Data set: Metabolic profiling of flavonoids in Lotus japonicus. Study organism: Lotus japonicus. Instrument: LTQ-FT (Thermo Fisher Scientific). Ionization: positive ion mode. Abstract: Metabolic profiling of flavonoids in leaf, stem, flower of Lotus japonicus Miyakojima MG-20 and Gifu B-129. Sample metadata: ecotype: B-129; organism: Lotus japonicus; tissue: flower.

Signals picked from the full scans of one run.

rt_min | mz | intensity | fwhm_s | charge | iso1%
35.38 | 615.168 | 4.5e4 | 8 | - | -
35.38 | 610.213 | 2.8e4 | 7 | - | -
35.38 | 943.195 | 2.5e4 | 17 | 1 | 54
35.38 | 637.151 | 1.7e4 | 23 | 1 | 44
35.42 | 599.184 | 7.2e4 | 7 | 1 | 34
35.43 | 250.211 | 4.6e4 | 3 | - | -
35.43 | 1139.615 | 2.9e4 | 5 | - | -
35.44 | 550.848 | 1.8e4 | 6 | - | -
35.45 | 376.038 | 7.2e4 | 24 | - | -
35.47 | 621.180 | 9.8e4 | 12 | - | -
35.47 | 299.599 | 6.1e4 | 7 | 2 | 26
35.47 | 600.189 | 2.6e4 | 6 | - | -
35.47 | 839.273 | 2.2e4 | 9 | - | -
35.47 | 917.268 | 1.9e4 | 7 | - | -
35.49 | 581.186 | 3.9e4 | 7 | - | -
35.49 | 249.206 | 3.9e4 | 15 | - | -
35.49 | 1219.369 | 3.8e4 | 7 | 1 | 52
35.49 | 611.214 | 3.0e4 | 6 | - | -
35.49 | 341.138 | 2.5e4 | 2 | - | -
35.50 | 1141.373 | 2.5e4 | 9 | 1 | 63
35.52 | 1101.380 | 2.3e4 | 8 | 1 | 51
35.53 | 681.153 | 7.6e4 | 4 | - | -
35.53 | 377.041 | 4.3e4 | 3 | - | -
35.53 | 622.183 | 2.8e4 | 9 | - | -
35.53 | 543.183 | 4.4e4 | 11 | - | -
35.55 | 540.244 | 2.8e4 | 8 | 1 | 22
35.56 | 611.289 | 4.7e4 | 3 | - | -
35.56 | 570.323 | 2.7e4 | 4 | - | -
35.56 | 615.165 | 1.9e4 | 5 | - | -
35.56 | 1063.377 | 3.0e4 | 8 | 1 | 56
35.56 | 1058.422 | 2.6e4 | 8 | 1 | 63
35.58 | 503.183 | 3.3e4 | 6 | - | -
35.58 | 266.232 | 2.9e4 | 4 | - | -
35.58 | 1129.474 | 2.6e4 | 8 | 1 | 48
35.58 | 703.148 | 2.4e4 | 11 | - | -
35.59 | 260.113 | 1.7e4 | 4 | - | -
35.61 | 374.144 | 2.5e4 | 4 | - | -
35.62 | 818.908 | 1.7e4 | 4 | - | -
35.64 | 640.223 | 1.8e4 | 15 | 1 | 36
35.67 | 374.144 | 8.7e4 | 5 | 1 | 22
35.67 | 487.215 | 2.7e4 | 10 | - | -
35.67 | 482.259 | 2.4e4 | 9 | - | -
35.72 | 561.840 | 6.9e4 | 213 | - | -
35.72 | 1120.728 | 3.3e4 | 132 | - | -
35.73 | 540.950 | 3.0e4 | 4 | - | -
35.74 | 374.144 | 1.1e5 | 6 | - | -
35.74 | 378.035 | 6.5e4 | 35 | - | -
35.74 | 249.206 | 3.8e4 | 5 | - | -
35.75 | 379.100 | 3.1e4 | 10 | - | -
35.77 | 266.232 | 3.5e4 | 12 | - | -
35.77 | 380.032 | 2.2e4 | 25 | - | -
35.79 | 570.324 | 3.7e4 | 3 | - | -
35.80 | 271.188 | 2.4e4 | 5 | - | -
35.81 | 578.312 | 2.3e4 | 2 | - | -
35.83 | 760.302 | 1.7e4 | 9 | - | -
35.85 | 568.239 | 2.1e4 | 8 | - | -
35.85 | 1139.616 | 2.4e4 | 4 | - | -
35.87 | 277.141 | 2.8e4 | 3 | - | -
35.89 | 849.242 | 2.8e4 | 12 | - | -
35.91 | 249.206 | 4.0e4 | 17 | - | -
35.92 | 810.397 | 9.2e4 | 3 | - | -
35.92 | 271.188 | 2.8e4 | 8 | - | -
35.94 | 378.035 | 6.0e4 | 11 | - | -
35.95 | 540.613 | 3.9e4 | 3 | - | -
35.97 | 321.108 | 3.3e4 | 11 | - | -
35.99 | 271.188 | 3.0e4 | 7 | - | -
35.99 | 260.114 | 1.0e5 | 3 | - | -
35.99 | 322.109 | 4.0e4 | 3 | - | -
36.00 | 376.038 | 6.7e4 | 8 | - | -
36.02 | 857.270 | 4.9e4 | 19 | - | -
36.02 | 562.334 | 1.9e4 | 186 | - | -
36.07 | 810.372 | 6.9e4 | 6 | - | -
36.08 | 266.232 | 3.2e4 | 10 | - | -
36.08 | 858.274 | 2.1e4 | 19 | 1 | 43
36.14 | 249.206 | 4.2e4 | 17 | - | -
36.18 | 377.041 | 4.8e4 | 3 | - | -
36.19 | 376.038 | 7.0e4 | 23 | - | -
36.22 | 252.086 | 2.9e4 | 5 | - | -
36.22 | 271.188 | 2.6e4 | 12 | - | -
36.22 | 550.848 | 2.0e4 | 50 | - | -
36.24 | 1139.651 | 4.8e4 | 61 | - | -
36.25 | 378.035 | 6.7e4 | 10 | - | -
36.25 | 266.232 | 3.5e4 | 8 | - | -
36.27 | 252.087 | 2.0e4 | 5 | - | -
36.28 | 271.188 | 2.3e4 | 3 | - | -
36.29 | 570.324 | 3.6e4 | 3 | - | -
36.29 | 551.343 | 2.4e4 | 5 | - | -
36.30 | 811.919 | 2.0e4 | 47 | - | -
36.31 | 344.134 | 2.5e4 | 5 | - | -
36.31 | 314.123 | 2.0e4 | 5 | - | -
36.33 | 319.078 | 2.0e4 | 6 | - | -
36.35 | 328.111 | 1.8e4 | 6 | - | -
36.35 | 1126.651 | 3.3e4 | 5 | - | -
36.35 | 736.320 | 2.6e4 | 4 | - | -
36.36 | 675.189 | 1.9e4 | 8 | - | -
36.38 | 344.134 | 2.8e4 | 7 | - | -
36.38 | 645.179 | 2.6e4 | 9 | 1 | 36
36.38 | 349.089 | 2.1e4 | 11 | - | -
36.39 | 327.107 | 9.5e4 | 11 | 1 | 18
36.39 | 314.123 | 3.6e4 | 8 | 1 | 16
